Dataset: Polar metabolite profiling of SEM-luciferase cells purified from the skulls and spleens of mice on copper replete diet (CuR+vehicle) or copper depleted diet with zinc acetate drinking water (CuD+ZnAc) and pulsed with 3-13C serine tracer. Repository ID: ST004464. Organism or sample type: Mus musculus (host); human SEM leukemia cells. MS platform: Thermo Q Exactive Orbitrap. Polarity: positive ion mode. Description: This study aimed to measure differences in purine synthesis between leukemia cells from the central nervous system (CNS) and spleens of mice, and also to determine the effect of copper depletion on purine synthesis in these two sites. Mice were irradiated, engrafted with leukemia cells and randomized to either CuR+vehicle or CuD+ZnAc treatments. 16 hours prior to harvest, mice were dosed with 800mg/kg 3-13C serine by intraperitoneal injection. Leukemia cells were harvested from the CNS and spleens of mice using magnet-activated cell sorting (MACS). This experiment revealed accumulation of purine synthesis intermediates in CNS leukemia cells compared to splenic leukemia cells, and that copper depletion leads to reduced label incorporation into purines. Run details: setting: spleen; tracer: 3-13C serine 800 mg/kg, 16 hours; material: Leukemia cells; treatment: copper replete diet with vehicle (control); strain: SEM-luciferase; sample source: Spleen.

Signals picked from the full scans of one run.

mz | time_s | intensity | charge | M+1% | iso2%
101.070 | 128 | 9.2e5 | - | - | -
140.081 | 128 | 8.7e5 | - | - | -
97.076 | 128 | 7.5e5 | - | - | -
118.065 | 128 | 6.5e5 | - | - | -
432.255 | 129 | 5.2e6 | 1 | 22 | -
476.277 | 129 | 4.9e6 | 1 | 23 | -
516.268 | 129 | 2.2e6 | 1 | 30 | -
470.039 | 129 | 2.1e6 | - | - | -
343.279 | 129 | 1.6e6 | 1 | 21 | -
472.246 | 129 | 1.3e6 | 1 | 21 | -
163.132 | 129 | 9.6e5 | - | - | -
237.165 | 129 | 9.1e5 | - | - | -
445.026 | 129 | 6.5e5 | - | - | -
344.263 | 129 | 6.5e5 | - | - | -
74.096 | 131 | 8.2e6 | - | - | -
388.234 | 131 | 4.9e6 | 1 | 16 | -
344.211 | 131 | 4.4e6 | 1 | 15 | -
327.187 | 131 | 9.6e5 | - | - | -
198.148 | 131 | 8.8e5 | - | - | -
216.193 | 131 | 6.6e5 | - | - | -
224.025 | 131 | 5.8e5 | - | - | -
300.190 | 133 | 2.5e6 | 1 | 11 | 21
283.165 | 133 | 1.8e6 | - | - | -
222.028 | 133 | 1.7e6 | - | - | -
410.352 | 133 | 7.0e5 | - | - | -
193.143 | 133 | 7.0e5 | - | - | -
428.224 | 133 | 6.7e5 | - | - | -
112.086 | 134 | 2.9e6 | - | - | -
431.011 | 134 | 1.0e6 | - | - | -
239.062 | 134 | 9.8e5 | - | - | -
137.082 | 134 | 7.6e5 | - | - | -
73.076 | 135 | 2.0e6 | - | - | -
74.096 | 137 | 6.7e6 | - | - | -
256.169 | 137 | 8.9e5 | - | - | -
239.144 | 138 | 3.9e6 | 1 | 11 | -
284.197 | 138 | 6.7e5 | - | - | -
208.014 | 140 | 6.1e5 | - | - | -
192.159 | 141 | 8.9e6 | 1 | 11 | -
240.176 | 143 | 1.3e6 | - | - | -
195.122 | 144 | 8.2e6 | 1 | 8 | -
73.076 | 146 | 3.2e6 | - | - | -
98.071 | 146 | 1.0e6 | - | - | -
140.081 | 146 | 9.9e5 | - | - | -
97.076 | 146 | 9.3e5 | - | - | -
137.082 | 146 | 7.9e5 | - | - | -
124.086 | 148 | 7.5e6 | 1 | 5 | -
227.172 | 148 | 7.4e5 | - | - | -
114.091 | 149 | 2.3e6 | 1 | 8 | -
416.998 | 149 | 1.9e6 | 1 | 18 | -
167.081 | 149 | 1.0e6 | - | - | -
260.178 | 149 | 8.6e5 | - | - | -
138.091 | 153 | 1.3e6 | - | - | -
168.122 | 153 | 7.4e5 | - | - | -
268.952 | 155 | 3.8e6 | 1 | 9 | 5
151.096 | 155 | 3.0e6 | 1 | 6 | 5
112.086 | 156 | 2.5e6 | - | - | -
137.082 | 156 | 1.3e6 | - | - | -
140.081 | 156 | 1.1e6 | - | - | -
122.071 | 156 | 1.1e6 | - | - | -
136.086 | 156 | 8.7e5 | - | - | -
124.086 | 158 | 5.4e6 | 1 | 6 | -
440.918 | 158 | 1.7e6 | 1 | 17 | -
85.076 | 159 | 1.0e6 | - | - | -
98.071 | 159 | 7.3e5 | - | - | -
472.886 | 165 | 2.3e6 | 1 | 17 | 12
880.846 | 168 | 1.3e6 | 1 | 38 | -
457.277 | 168 | 9.5e5 | 1 | 28 | -
900.832 | 168 | 8.5e5 | 1 | 38 | 30
910.822 | 168 | 5.8e5 | 1 | 40 | 38
473.980 | 170 | 5.1e6 | 1 | 21 | 13
123.055 | 170 | 2.0e6 | - | - | -
874.897 | 170 | 1.6e6 | - | - | -
878.849 | 172 | 3.6e6 | 1 | 36 | -
73.076 | 173 | 2.9e6 | - | - | -
868.858 | 173 | 1.4e6 | 1 | 32 | 26
101.070 | 173 | 1.3e6 | - | - | -
98.071 | 173 | 1.2e6 | - | - | -
137.082 | 173 | 1.1e6 | - | - | -
97.076 | 173 | 1.1e6 | - | - | -
140.081 | 173 | 9.6e5 | - | - | -
166.097 | 173 | 7.3e5 | - | - | -
154.097 | 173 | 6.0e5 | - | - | -
450.907 | 174 | 3.1e7 | 1 | 16 | 12
477.921 | 174 | 8.9e6 | - | - | -
466.878 | 174 | 6.0e6 | 1 | 17 | 19
873.893 | 174 | 3.9e6 | - | - | -
482.876 | 174 | 2.3e6 | 1 | 18 | 20
112.086 | 174 | 1.8e6 | - | - | -
836.885 | 175 | 1.4e6 | 1 | 33 | 26
875.890 | 175 | 1.3e6 | 1 | 35 | 16
846.876 | 176 | 4.1e6 | 1 | 33 | 25
124.086 | 178 | 6.2e6 | - | - | -
85.076 | 178 | 7.8e5 | - | - | -
445.952 | 179 | 1.9e8 | 1 | 17 | 12
232.150 | 179 | 6.5e6 | 1 | 14 | -
410.918 | 179 | 3.1e6 | 1 | 16 | -
478.923 | 179 | 1.5e6 | - | - | -
479.916 | 179 | 1.5e6 | - | - | -
225.066 | 179 | 1.5e6 | - | - | -
442.012 | 179 | 1.3e6 | 1 | 21 | -
449.943 | 179 | 9.4e5 | - | - | -
202.179 | 179 | 7.6e5 | - | - | -
647.424 | 181 | 2.4e7 | 1 | 45 | -
844.407 | 181 | 9.3e5 | 1 | 62 | -
71.939 | 181 | 7.2e5 | - | - | -
71.938 | 181 | 5.9e5 | - | - | -
814.902 | 182 | 1.4e7 | 1 | 35 | 23
418.938 | 182 | 1.1e7 | 1 | 16 | 10
434.909 | 182 | 1.3e6 | 1 | 18 | -
241.059 | 182 | 9.8e5 | - | - | -
185.091 | 183 | 3.0e6 | 1 | 9 | -
841.920 | 183 | 1.8e6 | 1 | 39 | 29
74.096 | 184 | 4.1e6 | - | - | -
257.070 | 188 | 1.5e6 | - | - | -
98.071 | 192 | 7.7e5 | - | - | -
124.086 | 194 | 5.1e6 | - | - | -
255.037 | 198 | 9.6e5 | - | - | -
144.981 | 199 | 1.3e6 | - | - | -
98.071 | 199 | 6.2e5 | - | - | -
124.086 | 202 | 4.5e6 | 1 | 7 | -
220.115 | 202 | 3.8e6 | 1 | 10 | -
74.096 | 205 | 3.0e6 | - | - | -
218.135 | 205 | 8.7e5 | - | - | -
85.076 | 205 | 7.0e5 | - | - | -
139.122 | 209 | 2.4e6 | - | - | -
144.981 | 209 | 1.2e6 | - | - | -
255.037 | 210 | 1.4e6 | - | - | -
73.076 | 210 | 5.8e5 | - | - | -
124.086 | 211 | 1.6e6 | - | - | -
180.086 | 212 | 3.5e6 | - | - | -
129.104 | 213 | 2.8e6 | - | - | -
255.037 | 214 | 1.5e6 | - | - | -
150.112 | 214 | 5.9e5 | - | - | -
74.096 | 215 | 3.0e6 | - | - | -
73.076 | 215 | 6.4e5 | - | - | -
124.086 | 227 | 2.4e6 | - | - | -
117.085 | 228 | 5.3e6 | 1 | 4 | -
175.109 | 228 | 1.6e6 | - | - | -
114.066 | 228 | 1.1e6 | - | - | -
289.046 | 230 | 1.9e7 | 1 | 13 | 2
176.113 | 230 | 1.8e7 | - | - | -
166.085 | 230 | 9.3e6 | 1 | 10 | -
129.104 | 230 | 8.0e6 | - | - | -
172.106 | 230 | 1.8e6 | - | - | -
126.100 | 230 | 1.1e6 | - | - | -
413.983 | 233 | 1.4e8 | 1 | 17 | 8
809.946 | 233 | 2.8e7 | 1 | 36 | 23
338.327 | 233 | 8.2e6 | - | - | -
120.080 | 233 | 6.3e6 | 1 | 9 | -
378.949 | 233 | 1.9e6 | - | - | -
89.997 | 233 | 9.3e5 | - | - | -
89.995 | 233 | 7.3e5 | - | - | -
144.981 | 234 | 2.1e6 | - | - | -
128.101 | 234 | 8.1e5 | - | - | -
255.037 | 236 | 1.2e6 | - | - | -
413.960 | 236 | 7.2e5 | - | - | -
102.127 | 237 | 2.6e6 | - | - | -
131.162 | 237 | 8.2e5 | - | - | -
124.086 | 241 | 3.2e6 | - | - | -
413.954 | 244 | 1.0e6 | - | - | -
144.981 | 247 | 1.9e6 | - | - | -
92.110 | 255 | 1.4e6 | - | - | -
137.045 | 255 | 6.5e5 | - | - | -
132.101 | 257 | 4.2e6 | - | - | -
339.329 | 262 | 2.0e6 | - | - | -
132.101 | 263 | 5.5e6 | 1 | 7 | -
205.124 | 264 | 2.7e6 | 1 | 8 | -
144.981 | 264 | 2.4e6 | 1 | 5 | 45
86.096 | 264 | 1.5e6 | - | - | -
202.070 | 264 | 6.9e5 | - | - | -
148.060 | 267 | 1.1e6 | - | - | -
204.121 | 268 | 2.8e7 | - | - | -
491.954 | 268 | 7.0e5 | 1 | 20 | -
168.011 | 270 | 5.9e5 | - | - | -
124.086 | 271 | 5.4e6 | - | - | -
255.037 | 271 | 2.7e6 | - | - | -
337.017 | 271 | 1.7e6 | 1 | 15 | 8
101.071 | 271 | 1.5e6 | - | - | -
73.076 | 271 | 1.3e6 | - | - | -
112.086 | 271 | 1.3e6 | - | - | -
97.076 | 271 | 1.1e6 | - | - | -
98.071 | 271 | 9.5e5 | - | - | -
137.082 | 271 | 9.4e5 | - | - | -
122.071 | 271 | 9.3e5 | - | - | -
140.081 | 271 | 8.3e5 | - | - | -
791.936 | 271 | 8.2e5 | 1 | 41 | -
136.086 | 271 | 6.1e5 | - | - | -
154.097 | 271 | 5.8e5 | - | - | -
450.907 | 272 | 1.5e6 | - | - | -
248.143 | 274 | 6.7e5 | 1 | 17 | -
92.110 | 275 | 3.1e6 | - | - | -
138.115 | 275 | 9.0e5 | - | - | -
139.119 | 280 | 1.8e7 | - | - | -
102.127 | 280 | 2.9e6 | - | - | -
144.982 | 280 | 1.8e6 | - | - | -
118.089 | 281 | 7.3e5 | 1 | 16 | -
118.086 | 283 | 1.1e8 | 1 | 0 | -
119.089 | 283 | 6.5e6 | 1 | 8 | -
263.068 | 283 | 3.1e6 | - | - | -
245.059 | 283 | 1.5e6 | - | - | -
150.058 | 288 | 2.5e6 | - | - | -
74.096 | 289 | 3.3e6 | - | - | -
138.048 | 294 | 4.1e6 | - | - | -
73.076 | 294 | 9.7e5 | - | - | -
97.076 | 294 | 7.3e5 | - | - | -
112.086 | 294 | 6.5e5 | - | - | -
216.131 | 296 | 1.3e6 | - | - | -
237.191 | 297 | 5.9e5 | - | - | -
188.070 | 298 | 3.9e6 | 1 | 12 | -
205.095 | 298 | 3.2e6 | 1 | 10 | -
88.075 | 298 | 1.5e6 | - | - | -
199.107 | 298 | 1.3e6 | - | - | -
133.031 | 298 | 8.5e5 | - | - | -
156.071 | 299 | 1.5e7 | - | - | -
138.048 | 299 | 4.7e6 | - | - | -
150.058 | 299 | 4.4e6 | 1 | 7 | 4
155.068 | 299 | 6.9e5 | - | - | -
144.982 | 302 | 1.8e6 | - | - | -
158.067 | 303 | 7.1e5 | - | - | -
157.169 | 313 | 6.1e5 | - | - | -
130.158 | 323 | 2.5e7 | 1 | 8 | -
120.065 | 323 | 2.2e6 | 1 | 5 | -
102.055 | 323 | 2.1e6 | 1 | 5 | -
192.049 | 326 | 1.2e6 | - | - | -
233.072 | 333 | 7.7e5 | - | - | -
130.086 | 334 | 6.2e5 | - | - | -
74.096 | 340 | 2.5e6 | - | - | -
146.117 | 345 | 6.6e5 | - | - | -
77.091 | 346 | 7.4e5 | - | - | -
124.100 | 347 | 3.2e6 | - | - | -
836.886 | 347 | 1.9e6 | 1 | 35 | 21
178.122 | 348 | 2.6e6 | 1 | 11 | -
102.127 | 351 | 7.3e6 | - | - | -
440.917 | 354 | 8.4e5 | 1 | 16 | 8
428.360 | 354 | 6.0e5 | - | - | -
176.139 | 355 | 7.8e5 | 1 | 9 | -
103.131 | 355 | 6.7e5 | - | - | -
158.153 | 360 | 7.4e6 | 1 | 10 | -
74.096 | 361 | 2.9e6 | - | - | -
139.050 | 364 | 9.0e5 | - | - | -
202.070 | 366 | 7.3e5 | - | - | -
139.122 | 367 | 7.0e6 | - | - | -
463.063 | 367 | 9.6e5 | 1 | 16 | -
366.986 | 367 | 6.0e5 | - | - | -
410.051 | 367 | 5.9e5 | - | - | -
537.970 | 368 | 1.2e6 | 1 | 24 | 10
116.070 | 370 | 3.4e7 | 1 | 5 | -
122.084 | 370 | 1.9e7 | - | - | -
74.096 | 370 | 4.7e6 | - | - | -
378.120 | 370 | 4.1e6 | 1 | 15 | -
384.134 | 370 | 2.0e6 | 1 | 11 | -
322.063 | 370 | 1.3e6 | 1 | 13 | -
184.180 | 370 | 8.3e5 | - | - | -
70.065 | 370 | 7.7e5 | - | - | -
445.357 | 370 | 7.6e5 | - | - | -
121.081 | 370 | 7.3e5 | - | - | -
75.075 | 370 | 7.1e5 | - | - | -
555.079 | 370 | 5.8e5 | - | - | -
146.980 | 371 | 6.9e5 | - | - | -
170.092 | 374 | 6.7e6 | 1 | 8 | -
321.115 | 374 | 2.7e6 | 1 | 18 | -
308.122 | 374 | 2.6e6 | 1 | 14 | -
547.093 | 374 | 6.0e5 | 1 | 30 | -
245.059 | 375 | 2.8e7 | 1 | 11 | 1
227.052 | 375 | 1.5e6 | 1 | 13 | -
301.020 | 375 | 9.7e5 | - | - | -
279.061 | 375 | 7.6e5 | - | - | -
119.049 | 375 | 6.4e5 | - | - | -
289.063 | 375 | 6.1e5 | - | - | -
263.068 | 376 | 9.4e7 | 1 | 12 | 2
192.108 | 376 | 2.5e7 | - | - | -
285.048 | 376 | 1.8e7 | 1 | 11 | 2
182.080 | 376 | 1.4e7 | 1 | 11 | -
145.099 | 376 | 5.6e6 | - | - | -
174.084 | 376 | 5.3e6 | - | - | -
115.039 | 376 | 4.2e6 | 1 | 6 | -
136.075 | 376 | 3.5e6 | 1 | 10 | -
165.054 | 376 | 3.3e6 | 1 | 10 | -
444.354 | 376 | 2.6e6 | - | - | -
454.151 | 376 | 2.5e6 | 1 | 12 | -
188.101 | 376 | 2.3e6 | - | - | -
721.473 | 376 | 2.0e6 | 1 | 52 | -
191.104 | 376 | 1.8e6 | - | - | -
123.044 | 376 | 1.5e6 | - | - | -
90.091 | 376 | 1.4e6 | - | - | -
444.124 | 376 | 1.4e6 | 1 | 19 | -
130.067 | 376 | 1.4e6 | - | - | -
197.044 | 376 | 1.2e6 | - | - | -
261.053 | 376 | 1.2e6 | 1 | 12 | 48
319.050 | 376 | 1.0e6 | - | - | -
156.074 | 376 | 9.7e5 | - | - | -
301.041 | 376 | 9.3e5 | - | - | -
147.043 | 376 | 7.7e5 | - | - | -
127.075 | 377 | 9.2e5 | - | - | -
307.028 | 378 | 1.0e6 | 1 | 15 | -
209.043 | 378 | 6.7e5 | - | - | -
98.071 | 378 | 6.1e5 | - | - | -
410.352 | 379 | 8.1e5 | - | - | -
113.107 | 381 | 2.4e6 | - | - | -
144.982 | 381 | 1.5e6 | - | - | -
286.239 | 381 | 7.5e5 | - | - | -
457.278 | 382 | 1.4e6 | - | - | -
412.368 | 382 | 8.6e5 | 1 | 25 | -
162.112 | 388 | 1.6e7 | 1 | 8 | -
112.087 | 388 | 8.1e5 | - | - | -
307.054 | 389 | 1.2e6 | 1 | 14 | -
146.117 | 391 | 5.0e6 | 1 | 8 | -
73.076 | 391 | 1.2e6 | - | - | -
101.071 | 391 | 6.1e5 | - | - | -
222.094 | 392 | 8.2e5 | - | - | -
275.066 | 393 | 8.2e5 | - | - | -
73.076 | 396 | 8.2e5 | - | - | -
440.918 | 396 | 7.3e5 | 1 | 18 | -
112.087 | 403 | 9.5e5 | - | - | -
88.112 | 404 | 1.1e7 | 1 | 6 | -
73.076 | 404 | 1.2e6 | - | - | -
124.086 | 406 | 5.3e6 | - | - | -
98.071 | 406 | 7.9e5 | - | - | -
313.980 | 410 | 1.2e6 | - | - | -
252.102 | 410 | 6.5e5 | - | - | -
292.000 | 411 | 7.4e6 | 1 | 8 | 2
333.022 | 411 | 2.1e6 | 1 | 12 | -
104.070 | 412 | 3.1e6 | 1 | 4 | -
332.025 | 412 | 7.3e5 | - | - | -
318.992 | 415 | 2.6e6 | - | - | -
322.999 | 417 | 4.9e6 | 1 | 7 | 9
192.050 | 417 | 4.5e6 | 1 | 7 | -
247.052 | 417 | 3.0e6 | 1 | 8 | 8
143.154 | 417 | 1.6e6 | - | - | -
209.001 | 417 | 1.4e6 | - | - | -
269.032 | 417 | 1.1e6 | - | - | -
253.098 | 417 | 9.9e5 | - | - | -
124.086 | 418 | 3.2e6 | - | - | -
122.081 | 418 | 2.1e6 | - | - | -
181.008 | 420 | 1.2e6 | - | - | -
354.067 | 420 | 5.8e5 | - | - | -
74.096 | 421 | 4.6e6 | - | - | -
296.994 | 426 | 5.8e5 | - | - | -
130.159 | 430 | 6.7e6 | 1 | 8 | -
367.075 | 435 | 8.2e5 | - | - | -
171.112 | 436 | 1.1e6 | - | - | -
214.030 | 437 | 2.1e6 | 1 | 7 | -
205.066 | 437 | 1.3e6 | - | - | -
252.138 | 437 | 1.3e6 | - | - | -
230.023 | 437 | 9.0e5 | - | - | -
397.052 | 437 | 8.1e5 | 1 | 19 | -
234.072 | 437 | 6.8e5 | - | - | -
232.038 | 440 | 4.1e6 | 1 | 7 | -
301.041 | 440 | 7.2e5 | - | - | -
73.076 | 441 | 8.5e5 | - | - | -
112.086 | 441 | 8.1e5 | - | - | -
291.059 | 442 | 1.8e6 | 1 | 9 | -
296.120 | 443 | 1.2e6 | - | - | -
191.102 | 443 | 7.1e5 | - | - | -
250.086 | 443 | 6.7e5 | - | - | -
212.093 | 444 | 1.3e7 | 1 | 8 | 4
174.039 | 444 | 5.2e6 | 1 | 9 | -
203.054 | 444 | 1.2e6 | - | - | -
143.033 | 444 | 6.7e5 | - | - | -
124.086 | 447 | 4.5e6 | - | - | -
179.040 | 448 | 2.8e6 | - | - | -
160.060 | 448 | 1.6e6 | - | - | -
237.092 | 448 | 1.3e6 | - | - | -
217.079 | 448 | 1.2e6 | - | - | -
210.059 | 448 | 1.1e6 | - | - | -
307.054 | 448 | 1.0e6 | 1 | 21 | -
236.085 | 448 | 9.3e5 | - | - | -
235.100 | 448 | 8.5e5 | - | - | -
147.028 | 448 | 8.1e5 | - | - | -
342.087 | 448 | 7.6e5 | - | - | -
342.028 | 449 | 2.7e6 | - | - | -
553.024 | 449 | 7.3e5 | - | - | -
146.044 | 449 | 7.2e5 | - | - | -
177.043 | 450 | 2.7e6 | - | - | -
257.056 | 450 | 2.4e6 | - | - | -
721.021 | 450 | 1.2e6 | - | - | -
189.086 | 450 | 9.1e5 | - | - | -
605.026 | 450 | 6.7e5 | 1 | 40 | 105
713.033 | 451 | 1.9e7 | 1 | 8 | 79
711.036 | 451 | 1.6e7 | 1 | 10 | -
717.028 | 451 | 8.9e6 | 1 | 6 | 41
709.039 | 451 | 8.3e6 | 1 | 8 | -
338.036 | 451 | 8.0e6 | - | - | -
340.031 | 451 | 6.2e6 | - | - | -
446.028 | 451 | 4.3e6 | - | - | -
336.039 | 451 | 3.9e6 | - | - | -
444.031 | 451 | 3.6e6 | - | - | -
499.027 | 451 | 2.7e6 | - | - | -
448.025 | 451 | 2.7e6 | - | - | -
285.037 | 451 | 2.5e6 | - | - | -
497.030 | 451 | 2.2e6 | - | - | -
501.024 | 451 | 2.2e6 | - | - | -
707.042 | 451 | 1.9e6 | 1 | 8 | -
391.034 | 451 | 1.8e6 | - | - | -
393.031 | 451 | 1.7e6 | - | - | -
287.034 | 451 | 1.6e6 | - | - | -
283.040 | 451 | 1.6e6 | - | - | -
298.077 | 451 | 1.6e6 | 1 | 16 | 17
442.034 | 451 | 1.3e6 | - | - | -
450.022 | 451 | 1.2e6 | - | - | -
